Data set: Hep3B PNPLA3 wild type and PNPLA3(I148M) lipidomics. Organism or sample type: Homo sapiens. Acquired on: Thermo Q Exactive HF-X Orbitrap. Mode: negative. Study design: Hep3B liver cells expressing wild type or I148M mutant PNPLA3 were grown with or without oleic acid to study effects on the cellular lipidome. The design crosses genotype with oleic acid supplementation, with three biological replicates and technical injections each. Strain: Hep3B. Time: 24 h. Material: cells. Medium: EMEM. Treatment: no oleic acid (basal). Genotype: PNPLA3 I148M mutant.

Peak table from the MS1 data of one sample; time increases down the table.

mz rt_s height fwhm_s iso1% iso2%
879.7658 1275 1.5e5 4 68 -
248.9847 1275 8.9e4 6 - -
240.9284 1275 5.0e4 17 - -
387.1024 1275 4.3e4 42 - -
225.8969 1275 4.2e4 17 - -
645.1506 1275 3.8e4 78 - -
368.8894 1277 4.9e4 35 - -
514.8932 1278 1.2e5 29 - -
248.9885 1278 4.8e4 12 - -
472.9172 1278 4.3e4 12 - -
532.9424 1278 3.9e4 56 - -
510.8814 1280 9.8e4 16 - -
582.8805 1280 6.6e4 26 - -
604.8719 1280 5.9e4 15 - -
720.5901 1280 3.7e4 14 - -
436.8769 1280 3.5e4 11 - -
600.9298 1280 3.4e4 19 - -
538.9596 1281 1.1e5 28 - -
792.8604 1281 5.0e4 11 - -
672.8599 1281 4.7e4 12 - -
624.8681 1281 4.6e4 25 - -
742.9223 1281 3.6e4 13 - -
248.9761 1282 8.2e4 12 - -
674.9345 1282 5.7e4 25 - -
740.8477 1282 3.4e4 11 - -
296.8929 1283 1.0e5 28 - -
248.9694 1284 7.4e4 8 - -
715.6135 1284 5.8e4 16 - -
352.9879 1284 4.0e4 11 - -
797.6026 1284 1.4e5 11 - -
1017.8362 1284 3.5e4 12 - -
793.6293 1285 9.1e4 11 - -
843.5934 1285 5.1e4 9 59 -
646.8564 1285 4.2e4 12 - -
813.5981 1286 3.0e5 11 48 13
249.0296 1286 1.1e5 10 - -
735.5818 1287 1.9e5 15 58 37
762.6018 1287 1.1e5 14 54 -
798.6062 1287 7.7e4 13 - -
724.8725 1287 5.7e4 16 - -
859.5875 1288 1.2e5 11 57 31
719.5868 1288 6.2e4 15 - -
640.9115 1289 5.2e4 23 - -
794.6327 1289 4.0e4 14 - -
482.3362 1289 3.5e4 12 - -
606.9476 1290 7.6e4 26 - -
578.8689 1290 7.0e4 27 - -
376.9037 1290 5.4e4 17 - -
280.8984 1291 7.0e4 27 - -
542.4864 1291 4.8e4 24 - -
657.4741 1291 3.8e4 22 - -
571.4766 1291 3.6e4 13 - -
312.8881 1291 3.4e4 27 - -
425.4000 1291 2.4e5 12 - -
485.0000 1291 1.8e5 8 24 62
241.9961 1291 1.5e5 5 - -
649.6504 1291 1.3e5 7 - -
733.7446 1291 1.1e5 5 61 -
650.6537 1291 9.2e4 5 - -
297.1529 1291 8.3e4 59 - -
960.8956 1291 8.3e4 4 - -
531.4087 1291 7.9e4 6 29 -
566.5601 1291 7.6e4 5 - -
369.3375 1291 7.6e4 10 - -
567.5368 1291 5.9e4 5 - -
762.7797 1291 4.4e4 10 - -
739.7192 1291 4.4e4 8 - -
469.4262 1291 4.4e4 24 - -
803.8232 1291 4.2e4 10 - -
1007.8974 1291 4.2e4 29 - -
651.6296 1291 3.8e4 8 - -
299.2591 1291 3.8e4 180 - -
495.4784 1293 2.9e5 6 41 -
537.5254 1293 2.7e5 5 38 -
523.5096 1293 2.2e5 9 40 -
663.6663 1293 2.2e5 6 39 -
311.1687 1293 2.1e5 629 21 -
677.6819 1293 2.0e5 7 55 -
551.5410 1293 1.8e5 6 37 -
325.1842 1293 1.6e5 269 - -
579.5724 1293 1.5e5 5 36 -
691.6976 1293 1.5e5 5 46 -
705.7131 1293 1.5e5 5 67 -
607.6036 1293 1.3e5 6 51 -
468.4504 1293 1.2e5 6 - -
440.4191 1293 1.1e5 6 - -
559.4398 1293 1.0e5 6 30 -
1029.8732 1293 9.5e4 17 - -
242.9945 1293 8.5e4 4 - -
498.1533 1293 7.6e4 6 - -
622.6233 1293 6.8e4 5 - -
539.5050 1293 6.3e4 6 - -
773.6409 1293 6.1e4 6 48 -
636.6386 1293 6.0e4 7 - -
761.6050 1293 6.0e4 7 - -
775.7913 1293 5.6e4 5 - -
203.9406 1293 5.0e4 24 - -
767.7496 1293 4.6e4 9 - -
575.4348 1293 4.3e4 15 - -
732.6249 1293 4.2e4 7 - -
615.5031 1293 4.0e4 8 - -
707.6912 1293 4.0e4 5 - -
569.4952 1293 3.7e4 5 - -
845.8704 1293 3.4e4 11 - -
959.8287 1293 1.8e5 4 70 -
748.7640 1293 4.2e4 10 - -
493.4629 1293 3.6e4 8 - -
436.8769 1293 3.4e4 15 - -
300.9021 1294 3.4e4 8 - -
248.8859 1295 1.3e5 12 - -
333.9380 1295 8.7e4 16 - -
248.9317 1295 6.0e4 10 - -
668.6268 1295 5.1e4 59 - -
488.8935 1295 4.8e4 20 - -
444.8912 1295 4.3e4 20 - -
566.9018 1295 4.3e4 24 - -
554.9338 1295 3.6e4 9 - -
364.8794 1296 5.0e4 9 - -
521.4940 1296 3.9e4 6 - -
572.9243 1297 6.8e4 27 - -
386.9397 1297 6.3e4 30 - -
212.9988 1297 3.7e4 58 - -
274.9767 1298 2.1e5 28 - -
436.9493 1298 1.1e5 33 - -
214.4958 1298 6.6e4 21 - -
273.9805 1298 6.1e4 10 - -
859.5877 1298 5.7e4 8 69 -
248.9362 1298 5.6e4 6 - -
469.9130 1298 5.2e4 27 - -
546.9268 1298 4.5e4 9 - -
326.1875 1298 4.3e4 24 - -
597.5467 1298 3.8e4 7 - -
247.8127 1298 3.5e4 6 - -
572.8532 1298 3.4e4 9 - -
646.8569 1299 4.0e4 7 - -
656.8853 1300 2.1e5 10 - -
536.8840 1300 1.8e5 28 - -
723.6867 1300 5.5e4 8 - -
556.8809 1300 4.9e4 29 - -
315.2539 1300 4.7e4 47 - -
390.8810 1300 3.8e4 24 - -
528.9310 1300 3.6e4 23 - -
650.8687 1300 3.5e4 24 - -
503.9356 1300 3.4e4 6 - -
226.9847 1300 3.4e4 11 - -
442.8941 1300 1.2e5 28 - -
485.4198 1300 1.2e5 169 28 -
248.9406 1300 8.2e4 21 - -
410.9514 1300 6.7e4 9 - -
352.9879 1300 5.0e4 6 - -
672.8597 1300 4.1e4 7 - -
418.9588 1300 3.8e4 13 - -
248.8892 1301 1.7e5 6 - -
500.4387 1301 1.2e5 60 - -
248.9846 1301 6.6e4 6 - -
367.9607 1301 5.7e4 12 - -
392.9560 1301 4.8e4 19 - -
402.9846 1302 1.8e5 36 15 -
460.9434 1302 4.8e4 26 - -
277.1445 1302 4.3e4 190 - -
571.4770 1302 4.1e4 8 - -
907.7977 1304 1.7e5 4 55 -
317.9512 1304 7.4e4 27 - -
225.0073 1306 4.1e4 5 - -
336.9416 1307 5.2e4 12 - -
692.7007 1309 7.2e4 15 23 -
539.5051 1309 6.4e4 20 29 -
587.4716 1309 5.8e4 12 59 -
560.4431 1309 4.8e4 10 - -
947.8289 1309 4.8e4 4 - -
673.4815 1309 4.6e4 10 49 -
1097.9194 1309 4.6e4 7 54 -
486.0027 1309 3.7e4 17 - -
465.4310 1309 3.6e4 18 - -
671.5659 1309 3.5e4 7 - -
1008.9006 1309 3.5e4 38 - -
241.9960 1310 1.5e5 9 - -
486.9964 1310 8.2e4 10 - -
308.9161 1310 6.5e4 12 - -
720.7325 1310 5.7e4 10 - -
789.8074 1310 5.5e4 10 - -
643.5342 1310 4.2e4 8 - -
707.6917 1310 3.8e4 5 - -
647.4655 1310 3.7e4 15 - -
493.4628 1310 3.6e4 17 - -
242.9945 1311 6.0e4 9 - -
767.7503 1311 5.0e4 10 - -
555.4799 1311 4.5e4 7 - -
748.7635 1311 3.7e4 12 - -
622.6225 1312 5.3e4 15 - -
569.4962 1312 3.4e4 12 - -
334.9973 1313 2.0e5 28 8 -
437.4002 1313 3.4e4 20 - -
773.6434 1314 7.4e4 6 62 -
775.7911 1314 6.5e4 11 49 -
435.8940 1314 5.9e4 45 - -
762.7789 1314 4.1e4 12 - -
469.4260 1314 3.8e4 17 - -
845.8697 1314 3.7e4 10 - -
376.9038 1315 6.0e4 10 - -
265.9507 1315 4.2e4 21 - -
324.9684 1315 4.0e4 22 - -
1013.8765 1315 3.9e4 14 - -
795.7816 1315 3.6e4 14 - -
401.9255 1315 6.1e4 12 - -
214.4955 1315 6.1e4 9 - -
322.8929 1315 3.7e4 16 - -
248.9321 1316 4.2e4 5 - -
248.9450 1317 1.5e5 40 - -
274.9768 1318 2.3e5 56 - -
312.8883 1318 4.0e4 5 - -
504.9365 1319 3.0e5 28 10 -
367.9607 1319 5.1e4 17 - -
407.1687 1319 4.5e4 17 - -
716.6165 1319 3.8e4 18 - -
714.8441 1320 3.9e4 16 - -
721.5856 1320 3.8e4 21 - -
596.9186 1321 3.4e4 14 - -
521.9132 1322 2.0e5 29 31 -
249.0364 1322 7.7e4 13 - -
250.9643 1323 1.9e5 37 - -
536.8840 1323 1.5e5 42 - -
286.0269 1323 1.2e5 40 - -
248.8846 1323 7.2e4 19 - -
546.9267 1323 3.7e4 29 - -
506.9817 1323 3.6e4 20 - -
204.9700 1324 8.9e4 16 - -
364.8797 1324 5.2e4 17 - -
624.8681 1324 4.1e4 34 - -
245.9835 1324 3.5e4 41 - -
280.8984 1324 6.8e4 18 - -
430.0690 1324 6.5e4 28 - -
410.9514 1325 6.9e4 21 - -
248.9763 1325 6.5e4 11 - -
625.5778 1325 3.6e4 16 - -
352.9878 1326 3.9e4 19 - -
249.0288 1327 6.6e4 17 - -
299.9797 1327 3.8e4 26 - -
795.5873 1329 3.4e4 5 - -
793.6292 1331 1.7e5 13 51 16
839.6190 1331 6.6e4 15 67 29
769.5710 1331 6.3e4 11 - -
649.5115 1331 4.4e4 8 - -
1096.8557 1331 4.2e4 11 - -
724.6896 1331 3.7e4 18 - -
677.5421 1331 3.4e4 20 - -
859.5875 1332 2.1e5 11 62 -
843.5930 1332 8.9e4 12 72 -
777.6343 1332 5.4e4 8 49 -
811.5822 1332 4.7e4 14 - -
742.6328 1332 4.0e4 18 - -
779.7470 1332 3.8e4 17 - -
249.0320 1334 1.0e5 15 - -
580.8661 1334 4.0e4 38 - -
859.8861 1334 3.5e4 16 - -
677.6819 1335 9.8e4 16 - -
663.6662 1335 9.6e4 13 - -
296.8930 1335 9.2e4 16 - -
761.7756 1335 8.3e4 6 60 -
455.4106 1335 8.2e4 174 38 -
498.1533 1335 8.0e4 7 - -
747.7601 1335 7.9e4 5 48 -
803.8227 1335 4.5e4 19 77 -
623.5990 1335 3.4e4 14 - -
285.2434 1335 3.4e4 11 - -
776.7944 1335 3.4e4 6 - -
241.9960 1336 1.5e5 5 - -
510.4973 1336 1.1e5 8 - -
483.4419 1336 1.1e5 18 - -
733.7446 1336 9.8e4 9 - -
511.4733 1336 9.2e4 6 - -
719.7288 1336 9.0e4 9 - -
486.9967 1336 6.9e4 7 - -
594.5914 1336 6.3e4 7 - -
817.8383 1336 6.3e4 6 - -
295.9511 1336 5.8e4 21 - -
248.9406 1336 4.5e4 7 - -
845.8691 1336 4.0e4 30 - -
528.9307 1336 3.7e4 37 - -
486.0027 1336 3.7e4 14 - -
493.4627 1336 3.4e4 19 - -
674.9345 1337 6.9e4 42 - -
572.9245 1337 6.8e4 41 - -
742.9225 1337 4.4e4 131 - -
521.4939 1337 4.2e4 50 - -
831.8541 1337 4.2e4 51 61 -
312.8880 1337 3.8e4 6 - -
526.8554 1337 3.8e4 5 - -
273.9805 1338 6.7e4 28 - -
247.8198 1338 6.1e4 27 - -
348.9540 1338 6.1e4 70 - -
250.1085 1338 6.1e4 12 - -
292.9560 1338 3.5e4 32 - -
248.9694 1339 6.2e4 37 - -
285.2071 1339 4.0e4 19 - -
260.0356 1339 3.5e4 61 - -
793.6291 1340 1.3e5 5 - -
798.6066 1340 1.2e5 5 - -
769.5704 1340 5.6e4 4 - -
597.5465 1340 4.4e4 27 - -
657.4746 1340 4.1e4 25 - -
715.6140 1341 7.1e4 7 46 -
442.8940 1342 1.4e5 15 - -
578.8689 1342 7.6e4 22 - -
469.9131 1342 5.2e4 21 - -
503.8814 1342 3.7e4 18 - -
556.8810 1342 3.6e4 9 - -
470.9721 1343 1.5e5 7 - -
510.8811 1343 1.1e5 17 - -
552.5446 1343 8.2e4 8 - -
242.9945 1343 7.9e4 6 - -
249.0358 1343 7.8e4 5 - -
248.8912 1343 7.6e4 6 - -
531.4086 1343 6.8e4 13 - -
541.4643 1343 5.8e4 10 - -
317.9512 1343 5.3e4 6 - -
650.6542 1343 5.0e4 14 - -
497.4579 1343 4.9e4 22 - -
226.9651 1343 4.5e4 33 - -
460.9435 1343 4.2e4 17 - -
390.8809 1343 4.1e4 10 - -
595.5674 1343 4.0e4 5 - -
664.6699 1343 3.8e4 26 - -
475.8863 1343 3.7e4 5 - -
306.9191 1344 2.0e5 7 - -
374.9066 1344 1.5e5 7 - -
446.9057 1344 1.3e5 6 - -
468.8965 1344 1.0e5 8 - -
333.9380 1344 7.7e4 8 - -
486.9968 1344 6.8e4 6 - -
308.9163 1344 6.7e4 7 - -
383.3531 1344 6.7e4 47 - -
789.8070 1344 6.0e4 6 - -
512.8785 1344 4.1e4 17 - -
243.1601 1344 3.9e4 19 - -
606.9472 1345 9.9e4 17 - -
582.8805 1345 6.7e4 26 - -
640.9118 1345 4.9e4 7 - -
646.8567 1346 5.7e4 25 - -
249.0295 1347 6.5e4 16 - -
214.4977 1347 6.2e4 5 - -
226.9625 1347 3.8e4 10 - -
473.2826 1349 5.9e4 27 - -
297.0592 1350 3.9e4 28 - -
770.9605 1350 3.6e4 24 - -
248.9724 1358 2.4e5 9 - -
625.5771 1362 3.7e4 9 - -
812.5854 1362 3.6e4 19 - -
795.5876 1363 3.9e4 17 - -
229.1079 1364 3.4e4 53 - -
299.9797 1364 3.8e4 122 - -
214.5012 1365 6.9e4 24 44 -
458.3914 1365 3.4e4 40 - -
484.4454 1366 4.0e4 20 - -
248.9722 1367 2.5e5 5 - -
249.0354 1367 6.3e4 7 - -
609.5583 1368 1.7e5 155 - -
248.9481 1368 7.7e4 24 - -
525.4707 1368 5.7e4 56 43 -
553.5020 1368 3.8e4 126 - -
499.4182 1368 3.5e4 178 - -
597.5464 1369 6.3e4 51 - -
645.1506 1369 3.5e4 59 - -
248.9724 1370 2.7e5 7 - -
795.5879 1373 5.0e4 31 54 -
1008.9005 1375 3.5e4 46 - -
659.4539 1375 4.4e4 22 - -
248.9723 1379 2.3e5 8 - -
210.9159 1380 3.8e4 39 - -
248.8908 1381 4.4e4 25 - -
1013.8758 1382 3.6e4 10 - -
429.3568 1382 3.5e4 129 - -
214.4979 1383 6.6e4 16 - -
845.5973 1383 5.0e4 18 - -
1079.8576 1383 3.7e4 19 - -
249.0302 1386 4.3e4 16 - -
696.6582 1388 4.9e4 14 - -
599.5076 1388 4.3e4 101 - -
239.1287 1388 3.4e4 113 - -
1012.8744 1389 8.2e4 149 - -
727.6483 1389 8.1e4 155 - -
1096.8565 1389 7.3e4 23 49 -
715.6131 1390 8.9e4 154 - -
1141.8431 1390 4.4e4 25 - -
781.6077 1390 4.3e4 52 - -
841.6268 1391 3.9e4 30 - -
812.5854 1391 3.9e4 21 - -
512.4767 1391 3.5e4 31 - -
770.9615 1393 3.4e4 13 - -
581.5275 1394 1.7e5 156 - -
717.6115 1394 4.0e4 62 - -
650.5145 1395 3.4e4 29 - -
777.6339 1396 8.7e4 31 60 -
639.5941 1397 1.5e5 155 - -
742.6323 1397 4.6e4 33 - -
615.5026 1398 4.0e4 38 - -
529.4714 1399 5.2e4 14 - -
471.3872 1399 4.3e4 194 - -
621.4751 1399 4.2e4 9 - -
286.0268 1400 8.8e4 18 - -
